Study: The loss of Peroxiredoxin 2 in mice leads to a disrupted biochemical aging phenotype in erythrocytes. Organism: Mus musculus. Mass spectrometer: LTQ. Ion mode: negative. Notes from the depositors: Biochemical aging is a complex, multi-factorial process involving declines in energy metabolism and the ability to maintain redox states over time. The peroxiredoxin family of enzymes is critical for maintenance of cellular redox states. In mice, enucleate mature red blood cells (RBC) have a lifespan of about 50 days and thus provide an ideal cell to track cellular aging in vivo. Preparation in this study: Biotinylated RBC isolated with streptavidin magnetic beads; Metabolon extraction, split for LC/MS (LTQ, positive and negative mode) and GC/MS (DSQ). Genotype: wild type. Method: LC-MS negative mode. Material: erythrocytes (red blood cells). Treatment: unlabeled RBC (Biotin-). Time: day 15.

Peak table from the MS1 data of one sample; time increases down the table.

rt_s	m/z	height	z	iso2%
347	678.7	8.6e3	-	-
347	510.9	8.0e3	-	-
347	871.3	6.8e3	1	-
347	192.2	6.1e3	-	-
347	843.4	5.0e3	-	-
347	693.7	4.9e3	-	-
347	492.8	3.6e3	-	-
347	840.6	3.6e3	-	-
347	502.4	3.5e3	-	-
347	627.3	1.5e4	1	-
347	444.3	1.3e4	-	-
347	556.1	9.8e3	-	-
347	483.4	8.6e3	1	-
347	467.4	6.3e3	-	-
347	307.4	5.0e3	-	-
347	850.4	4.9e3	-	-
347	879.1	4.5e3	-	-
347	349.3	4.4e3	-	-
348	856.1	1.3e4	-	-
348	372.4	1.1e4	-	-
348	296.5	8.4e3	-	-
348	395.3	7.0e3	-	-
348	767.5	6.7e3	-	-
348	664.0	6.5e3	-	-
348	204.3	6.2e3	-	-
348	305.3	6.1e3	-	-
348	440.9	6.1e3	-	-
348	360.3	5.9e3	-	-
348	324.5	5.1e3	-	-
348	394.5	4.9e3	-	-
348	433.4	4.7e3	-	-
348	666.8	4.5e3	-	-
348	391.0	4.3e3	-	-
348	414.3	3.3e3	-	-
348	647.8	1.5e4	-	-
348	863.1	1.3e4	-	-
348	208.1	8.7e3	-	-
348	842.2	7.6e3	-	-
348	538.6	6.9e3	-	-
348	588.0	5.1e3	-	-
